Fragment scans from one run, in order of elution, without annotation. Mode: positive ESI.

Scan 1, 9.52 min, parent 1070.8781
277.216 (7), 295.227 (39), 369.352 (56), 663.570 (100), 680.596 (12), 1070.871 (39)

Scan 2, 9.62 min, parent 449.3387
59.063 (62), 449.340 (100)

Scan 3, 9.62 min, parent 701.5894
147.115 (2), 149.134 (2), 161.131 (3), 175.148 (2), 267.212 (2), 303.233 (15), 319.225 (9), 333.207 (16), 369.352 (21), 383.367 (36), 397.384 (4), 398.383 (2), 399.399 (7), 701.583 (100)

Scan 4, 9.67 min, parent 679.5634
199.076 (14), 241.087 (35), 278.220 (11), 296.232 (11), 297.147 (32), 353.202 (12), 353.218 (12), 369.348 (10), 383.367 (9), 397.351 (8), 511.378 (18), 567.434 (44), 623.505 (100), 679.561 (26)

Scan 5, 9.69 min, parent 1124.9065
166.099 (3), 369.351 (2), 529.399 (2), 575.503 (14), 587.472 (2), 589.480 (5), 613.481 (8), 615.501 (2), 629.476 (3), 717.609 (3), 745.597 (8), 851.704 (4), 869.724 (11), 1124.901 (100)

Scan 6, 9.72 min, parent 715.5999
161.134 (4), 301.214 (6), 319.227 (30), 397.383 (100), 715.594 (87)

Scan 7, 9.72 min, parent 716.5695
135.119 (4), 147.117 (4), 161.133 (4), 301.214 (5), 319.226 (16), 320.231 (15), 369.351 (100), 397.381 (41), 398.386 (57)

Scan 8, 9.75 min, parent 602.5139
88.114 (38), 567.411 (9), 602.523 (100)

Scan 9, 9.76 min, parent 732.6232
319.229 (23), 369.352 (4), 370.354 (4), 397.382 (100), 715.602 (61), 732.623 (11)

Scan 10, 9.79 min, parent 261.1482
54.994 (5), 71.952 (18), 98.975 (100), 99.980 (21), 140.002 (25), 141.040 (25), 159.045 (27), 159.996 (9), 160.008 (27), 178.052 (10), 201.063 (20), 201.108 (10)

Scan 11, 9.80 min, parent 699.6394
59.063 (12), 120.967 (5), 179.181 (5), 317.205 (15), 369.332 (6), 370.345 (20), 370.359 (18), 383.337 (17), 397.390 (12), 399.350 (16), 399.373 (8), 579.531 (46), 601.515 (25), 699.630 (100)

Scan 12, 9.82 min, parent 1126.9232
166.099 (5), 491.371 (3), 531.404 (2), 577.516 (25), 589.482 (14), 605.477 (4), 615.496 (17), 631.489 (4), 747.610 (11), 834.680 (4), 853.732 (4), 871.731 (17), 979.767 (3), 1126.919 (100)

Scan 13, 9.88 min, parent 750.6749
59.063 (2), 88.114 (21), 163.072 (1), 303.225 (4), 369.350 (5), 370.347 (2), 371.350 (1), 397.386 (9), 673.575 (1), 673.609 (3), 715.594 (3), 715.705 (5), 733.622 (2), 750.672 (100)

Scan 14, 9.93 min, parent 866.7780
451.375 (3), 467.366 (2), 547.475 (2), 551.501 (22), 562.540 (3), 565.480 (4), 565.499 (2), 575.501 (13), 577.511 (6), 579.524 (5), 579.549 (3), 593.512 (15), 849.756 (4), 866.770 (100)

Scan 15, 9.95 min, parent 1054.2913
184.074 (15), 185.077 (2), 221.083 (3), 281.052 (5), 295.101 (2), 299.063 (2), 355.067 (12), 415.042 (2), 429.095 (9), 503.109 (7), 577.128 (2), 797.680 (3), 1050.894 (2), 1054.295 (100)

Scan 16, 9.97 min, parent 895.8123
573.487 (41), 574.490 (72), 575.502 (57), 576.506 (100), 596.475 (12), 597.485 (22), 598.490 (45), 600.505 (12), 602.521 (12), 621.485 (14), 622.489 (33), 623.500 (11), 624.506 (25), 878.731 (78)

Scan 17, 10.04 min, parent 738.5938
367.332 (4), 369.351 (100), 370.349 (5), 439.335 (5), 703.565 (7), 738.585 (19)

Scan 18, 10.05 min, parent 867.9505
184.076 (20), 370.363 (14), 523.453 (20), 523.470 (100), 547.478 (50), 549.500 (31), 566.488 (14), 579.536 (18), 580.544 (11), 595.480 (29), 608.580 (11), 623.502 (15), 850.704 (17), 851.723 (34)

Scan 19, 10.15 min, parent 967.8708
88.113 (100), 89.117 (10)

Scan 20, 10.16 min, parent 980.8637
102.129 (25), 291.230 (1), 655.494 (1), 963.721 (13), 980.856 (100)

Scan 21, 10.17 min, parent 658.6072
159.116 (7), 173.130 (4), 213.161 (4), 227.183 (4), 241.191 (5), 255.210 (5), 367.336 (84), 385.345 (48), 623.577 (12), 658.615 (100)

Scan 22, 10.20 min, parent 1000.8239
369.349 (14), 597.490 (5), 601.520 (3), 683.594 (5), 685.614 (4), 687.621 (5), 947.844 (4), 965.848 (81), 983.852 (4), 1000.831 (100)

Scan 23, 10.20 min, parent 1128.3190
221.083 (3), 281.054 (4), 295.105 (2), 355.069 (6), 369.346 (2), 429.089 (11), 503.103 (3), 577.122 (2), 872.750 (3), 1040.912 (10), 1093.860 (2), 1110.840 (3), 1111.295 (5), 1128.309 (100)

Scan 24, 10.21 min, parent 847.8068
547.470 (26), 548.474 (44), 549.486 (63), 550.488 (91), 551.501 (7), 552.505 (12), 573.485 (61), 574.489 (100), 575.501 (60), 576.503 (95), 578.521 (9), 601.517 (17), 602.521 (47), 830.728 (34)

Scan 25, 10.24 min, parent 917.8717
88.114 (100), 89.117 (10), 575.509 (4), 613.614 (5), 661.424 (5)

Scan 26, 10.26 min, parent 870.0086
184.074 (13), 285.222 (9), 535.473 (15), 549.489 (15), 549.507 (14), 551.501 (100), 597.476 (14), 597.504 (45), 599.513 (19), 613.473 (14), 782.567 (48), 782.598 (34), 853.687 (11), 853.728 (27)

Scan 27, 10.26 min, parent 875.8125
574.489 (8), 575.497 (28), 576.504 (68), 577.509 (100), 578.512 (81), 579.523 (12), 580.526 (8), 600.505 (34), 601.509 (69), 602.513 (63), 603.524 (9), 604.527 (8), 840.738 (7), 858.750 (69)

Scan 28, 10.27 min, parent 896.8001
285.221 (7), 287.237 (6), 311.237 (6), 313.274 (13), 339.289 (6), 549.483 (6), 551.502 (87), 575.502 (86), 577.517 (100), 597.486 (22), 599.501 (19), 623.502 (83), 879.741 (52), 893.885 (7)

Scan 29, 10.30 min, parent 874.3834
573.486 (10), 574.489 (25), 575.499 (56), 576.505 (100), 577.510 (71), 578.519 (35), 579.523 (20), 599.501 (28), 600.504 (78), 601.508 (54), 602.519 (8), 603.523 (6), 856.743 (21), 857.745 (38)

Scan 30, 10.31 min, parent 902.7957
369.354 (3), 577.513 (3), 597.862 (10), 598.865 (3), 599.500 (4), 601.512 (8), 602.513 (7), 603.520 (11), 604.527 (8), 605.530 (5), 613.888 (4), 625.518 (3), 885.766 (12), 902.793 (100)

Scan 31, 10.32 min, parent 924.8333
575.502 (23), 577.516 (44), 578.520 (98), 579.523 (87), 599.500 (22), 601.516 (54), 624.504 (16), 625.514 (74), 627.532 (83), 629.546 (12), 650.520 (23), 651.525 (47), 889.754 (12), 907.768 (100)

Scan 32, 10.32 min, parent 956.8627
88.114 (5), 102.129 (18), 575.510 (1), 577.522 (1), 578.519 (2), 579.527 (2), 599.505 (1), 601.513 (1), 625.512 (1), 627.532 (2), 652.601 (2), 939.755 (4), 956.856 (100)

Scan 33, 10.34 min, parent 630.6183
252.270 (8), 262.253 (18), 264.268 (47), 280.267 (6), 282.276 (8), 600.599 (3), 612.606 (13), 613.449 (4), 630.613 (100)

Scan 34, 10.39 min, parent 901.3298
577.514 (34), 578.520 (93), 579.523 (100), 580.524 (23), 600.506 (18), 601.515 (96), 602.520 (54), 603.532 (42), 604.534 (21), 626.520 (29), 627.525 (37), 628.526 (11), 883.760 (37), 884.769 (21)

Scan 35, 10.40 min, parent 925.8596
313.259 (14), 575.500 (27), 576.504 (41), 577.516 (44), 578.519 (65), 603.532 (18), 604.535 (34), 625.517 (31), 626.521 (63), 627.532 (14), 628.536 (30), 651.533 (42), 652.535 (85), 908.773 (100)

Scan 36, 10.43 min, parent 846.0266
184.071 (16), 263.242 (13), 369.372 (8), 547.471 (28), 549.492 (47), 550.485 (14), 573.469 (24), 575.507 (77), 576.503 (5), 600.507 (15), 601.508 (10), 758.521 (6), 758.571 (100), 828.672 (52)

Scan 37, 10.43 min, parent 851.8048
550.489 (11), 551.494 (26), 552.503 (38), 553.507 (44), 554.512 (31), 575.503 (10), 576.505 (53), 577.510 (100), 578.512 (95), 579.524 (19), 580.528 (16), 834.749 (5)

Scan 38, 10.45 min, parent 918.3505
611.905 (5), 612.884 (33), 613.889 (100), 614.897 (34), 915.394 (4), 918.346 (72)

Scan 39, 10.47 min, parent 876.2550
263.237 (4), 575.500 (57), 576.503 (90), 577.514 (59), 578.518 (84), 579.523 (11), 601.516 (56), 602.519 (100), 603.526 (16), 604.534 (7), 858.758 (21)

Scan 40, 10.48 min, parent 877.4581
575.500 (19), 576.504 (60), 577.509 (100), 578.516 (99), 579.523 (80), 580.526 (44), 601.516 (14), 602.520 (56), 603.523 (97), 604.526 (57), 859.761 (6), 860.765 (18)

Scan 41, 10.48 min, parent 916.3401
610.872 (12), 611.877 (87), 612.884 (83), 613.890 (40), 614.894 (5), 916.334 (100)

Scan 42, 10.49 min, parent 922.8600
264.270 (12), 577.520 (21), 600.601 (10), 611.877 (22), 612.884 (24), 613.891 (18), 614.897 (6), 615.901 (9), 616.896 (9), 617.904 (10), 618.615 (100), 649.512 (8), 905.749 (10), 922.865 (37)

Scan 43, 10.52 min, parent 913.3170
577.520 (4), 591.528 (13), 592.539 (7), 601.518 (4), 603.532 (5), 608.859 (21), 609.865 (27), 610.872 (23), 611.879 (14), 612.887 (9), 613.890 (4), 627.531 (4), 894.866 (3), 913.319 (100)

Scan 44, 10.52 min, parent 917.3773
611.878 (10), 612.885 (100), 613.892 (65), 614.894 (6)

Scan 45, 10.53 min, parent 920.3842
612.890 (8), 613.891 (32), 614.894 (90), 615.897 (100), 616.900 (5)

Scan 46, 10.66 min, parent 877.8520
265.253 (5), 575.502 (21), 576.505 (36), 577.516 (77), 578.519 (100), 579.533 (21), 580.535 (33), 603.532 (62), 604.535 (87), 606.549 (4), 860.776 (15), 874.981 (7)

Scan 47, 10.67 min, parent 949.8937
88.113 (13), 89.117 (3), 102.129 (4), 612.880 (6), 613.887 (16), 614.893 (2), 644.942 (12), 645.944 (35), 646.950 (3), 949.885 (100)

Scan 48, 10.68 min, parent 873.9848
574.481 (18), 575.499 (74), 575.539 (29), 576.506 (100), 576.540 (30), 577.522 (34), 578.519 (12), 578.550 (14), 599.504 (33), 600.502 (57), 601.513 (53), 603.534 (16), 786.614 (20), 856.750 (67)

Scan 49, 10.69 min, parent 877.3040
575.503 (28), 576.506 (9), 577.518 (100), 578.522 (34), 579.533 (26), 580.537 (9), 603.533 (79), 604.538 (27)

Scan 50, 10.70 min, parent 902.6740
263.237 (4), 575.502 (25), 577.517 (25), 601.516 (74), 603.531 (100), 605.547 (71), 629.548 (42), 867.777 (5), 885.788 (29), 899.912 (6)

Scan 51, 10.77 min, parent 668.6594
369.351 (39), 370.355 (100), 371.358 (73)

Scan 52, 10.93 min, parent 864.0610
562.526 (10), 563.539 (54), 564.543 (100), 565.550 (9), 566.553 (17), 566.577 (6), 578.517 (4), 589.538 (4), 589.564 (4), 590.565 (25), 603.546 (5), 604.531 (14), 846.804 (22)

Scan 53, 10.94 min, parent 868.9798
579.533 (46), 580.536 (97), 581.538 (100)

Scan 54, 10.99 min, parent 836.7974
535.506 (8), 537.524 (62), 551.505 (8), 563.540 (100), 565.559 (8), 577.512 (12), 819.778 (20), 836.803 (67)

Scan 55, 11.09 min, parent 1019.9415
102.128 (3), 103.132 (1), 243.212 (1), 369.351 (20), 525.470 (1), 737.675 (1), 737.689 (1), 937.810 (16), 1001.723 (1), 1002.697 (1), 1019.947 (100)

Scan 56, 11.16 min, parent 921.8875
552.507 (10), 577.518 (33), 578.521 (59), 592.534 (10), 605.551 (11), 606.553 (16), 619.569 (11), 620.570 (27), 621.581 (38), 622.583 (93), 634.570 (9), 647.591 (38), 648.599 (100), 662.609 (16)

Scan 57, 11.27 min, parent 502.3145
88.113 (38), 359.209 (4), 369.350 (11), 485.338 (4), 502.318 (100)

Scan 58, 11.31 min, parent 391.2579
149.024 (100), 167.035 (14), 279.160 (7)

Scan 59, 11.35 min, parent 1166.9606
429.371 (100), 445.365 (19), 1149.951 (14), 1166.962 (30)

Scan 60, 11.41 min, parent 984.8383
287.239 (4), 369.351 (100), 599.500 (7), 663.570 (16), 663.627 (33), 687.558 (13), 687.583 (15), 711.634 (5)

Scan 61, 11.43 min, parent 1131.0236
369.351 (31), 551.499 (7), 575.500 (4), 577.503 (10), 577.525 (13), 605.554 (4), 762.544 (6), 831.729 (21), 857.752 (14), 857.795 (5), 1070.847 (6), 1112.894 (6), 1113.985 (4), 1131.024 (100)

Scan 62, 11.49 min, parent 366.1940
88.113 (67), 201.045 (11), 279.093 (100), 295.223 (4), 331.246 (6), 331.261 (10), 348.304 (4), 349.300 (12), 366.195 (9)

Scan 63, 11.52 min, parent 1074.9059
161.096 (4), 203.106 (9), 369.351 (5), 473.396 (20), 529.459 (46), 545.454 (17), 997.791 (14), 1027.842 (14), 1039.891 (3), 1057.883 (3), 1074.908 (100)

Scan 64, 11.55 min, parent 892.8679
565.552 (4), 575.380 (5), 577.513 (19), 591.573 (21), 593.583 (88), 605.557 (7), 619.599 (86), 621.616 (9), 827.662 (10), 845.661 (7), 857.696 (13), 875.720 (8), 875.842 (20), 892.863 (100)

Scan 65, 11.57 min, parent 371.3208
59.064 (45), 83.084 (5), 88.115 (24), 101.059 (23), 102.129 (29), 129.052 (65), 163.149 (22), 166.950 (7), 237.931 (26), 268.259 (63), 268.984 (100), 354.339 (86), 354.374 (54)

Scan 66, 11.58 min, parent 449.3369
59.062 (63), 149.020 (6), 414.311 (11), 449.338 (100)

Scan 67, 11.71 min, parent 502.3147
88.113 (40), 369.350 (10), 441.927 (2), 442.292 (2), 485.364 (5), 502.313 (100)

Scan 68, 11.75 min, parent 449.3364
59.063 (100), 102.134 (15), 198.956 (8), 284.198 (10), 368.342 (7), 389.043 (15)

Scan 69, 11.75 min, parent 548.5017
88.111 (6), 102.127 (9), 107.051 (13), 149.059 (49), 163.112 (8), 167.069 (19), 419.345 (64), 451.360 (12), 468.392 (6), 475.414 (100), 475.449 (9), 531.399 (53), 531.469 (13), 548.509 (86)

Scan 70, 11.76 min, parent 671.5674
147.115 (3), 273.272 (3), 287.263 (5), 303.229 (7), 356.068 (5), 367.331 (4), 369.350 (60), 671.573 (100)

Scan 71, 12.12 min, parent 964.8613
369.352 (82), 451.429 (4), 540.473 (8), 663.568 (43), 964.864 (100)

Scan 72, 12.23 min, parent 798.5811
149.023 (20), 167.034 (5), 279.159 (8), 391.284 (100), 780.545 (5), 798.583 (37)

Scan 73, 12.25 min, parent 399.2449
88.113 (9), 173.095 (15), 180.981 (8), 256.967 (28), 274.972 (11), 279.057 (8), 323.323 (11), 338.967 (100), 339.063 (8), 339.152 (8), 356.976 (13), 381.315 (54), 382.373 (9), 399.250 (62)

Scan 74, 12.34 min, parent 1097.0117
601.518 (10), 629.539 (1), 685.609 (2), 713.641 (2), 775.736 (1), 797.735 (11), 799.750 (12), 1061.915 (1), 1079.985 (3), 1080.026 (1), 1093.503 (1), 1097.012 (100)

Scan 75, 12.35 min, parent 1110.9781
369.350 (20), 429.372 (27), 663.567 (5), 1075.936 (31), 1093.942 (100), 1110.976 (87)

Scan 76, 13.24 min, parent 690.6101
369.351 (100), 673.504 (10), 690.614 (34)

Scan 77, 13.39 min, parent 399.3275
88.113 (3), 173.096 (5), 256.964 (19), 274.973 (4), 278.962 (3), 296.295 (4), 299.161 (6), 338.967 (46), 339.157 (4), 356.978 (10), 363.306 (3), 381.315 (23), 382.360 (7), 399.324 (100)

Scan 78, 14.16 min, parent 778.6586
221.048 (11), 237.043 (10), 473.328 (16), 491.338 (18), 725.611 (5), 743.619 (100), 761.633 (27), 778.654 (82)

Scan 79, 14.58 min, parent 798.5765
149.024 (18), 167.033 (6), 261.148 (4), 279.160 (9), 391.284 (100)

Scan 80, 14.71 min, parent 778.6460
221.047 (14), 237.043 (9), 253.036 (5), 473.329 (16), 491.340 (18), 743.616 (100), 760.642 (4), 761.632 (30), 778.654 (97)

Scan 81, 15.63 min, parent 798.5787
149.023 (20), 167.034 (7), 279.157 (8), 391.284 (100), 798.586 (19)

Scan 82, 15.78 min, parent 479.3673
88.113 (100), 89.116 (23)

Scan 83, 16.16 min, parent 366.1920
88.113 (54), 201.047 (11), 279.093 (100), 331.262 (5), 349.299 (5)

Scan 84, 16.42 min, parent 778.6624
221.047 (11), 237.041 (11), 239.059 (4), 473.329 (18), 479.303 (5), 491.339 (20), 725.603 (4), 731.578 (5), 743.620 (100), 761.629 (29), 778.655 (81)

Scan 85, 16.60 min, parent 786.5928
184.073 (17), 207.998 (2), 579.521 (2), 699.491 (1), 786.600 (100)

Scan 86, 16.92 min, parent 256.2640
59.052 (7), 77.040 (4), 89.061 (3), 105.034 (31), 113.950 (5), 133.086 (3), 154.976 (12), 163.076 (78), 195.955 (3), 239.130 (26), 239.148 (19), 256.264 (100)

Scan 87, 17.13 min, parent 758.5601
124.996 (1), 184.073 (19), 281.052 (4), 341.019 (2), 355.077 (1), 359.032 (1), 415.052 (1), 429.094 (3), 503.101 (2), 503.116 (1), 635.878 (1), 698.505 (1), 741.537 (2), 758.565 (100)

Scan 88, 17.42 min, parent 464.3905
74.098 (100), 88.114 (18), 149.023 (15), 149.039 (5), 223.062 (13), 225.039 (5), 341.018 (7), 343.017 (23), 361.013 (9), 429.088 (13), 429.302 (6), 431.082 (12), 447.118 (39), 447.344 (9)

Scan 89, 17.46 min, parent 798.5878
149.024 (18), 167.034 (6), 279.160 (8), 391.285 (100), 798.586 (12)

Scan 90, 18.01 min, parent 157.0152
54.990 (16), 55.056 (8), 56.967 (41), 69.074 (19), 71.953 (12), 97.064 (39), 98.976 (98), 102.971 (6), 111.079 (42), 115.042 (18), 139.061 (20), 139.077 (100), 157.016 (21)

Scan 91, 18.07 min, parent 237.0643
56.966 (4), 88.117 (5), 98.976 (100), 116.969 (14), 116.984 (9), 158.997 (58), 159.033 (25), 159.062 (5), 177.008 (10), 177.040 (11), 195.037 (15), 218.985 (6)

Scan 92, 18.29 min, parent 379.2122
149.024 (11), 154.933 (6), 172.945 (14), 196.946 (7), 214.954 (100), 232.963 (22), 256.965 (21), 257.003 (12), 258.945 (11), 258.966 (9), 260.954 (6), 274.979 (11), 275.010 (6), 318.968 (5)

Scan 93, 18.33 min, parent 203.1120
83.000 (56), 101.009 (100), 111.005 (5), 119.021 (18), 143.019 (22), 143.055 (49), 161.030 (10), 161.065 (35), 203.114 (16)

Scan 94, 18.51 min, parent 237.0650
98.976 (100), 116.968 (7), 116.986 (6), 158.996 (52), 159.033 (26), 177.006 (15), 177.043 (7), 195.038 (8), 219.017 (4), 219.054 (10), 219.090 (4)

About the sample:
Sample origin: Rattus norvegicus
Sample: method: reversed phase LC-QTOF; treatment: ad libitum feeding; time: 52 weeks of diet; genotype: high capacity runner; feeding state: Fed; material: plasma
Data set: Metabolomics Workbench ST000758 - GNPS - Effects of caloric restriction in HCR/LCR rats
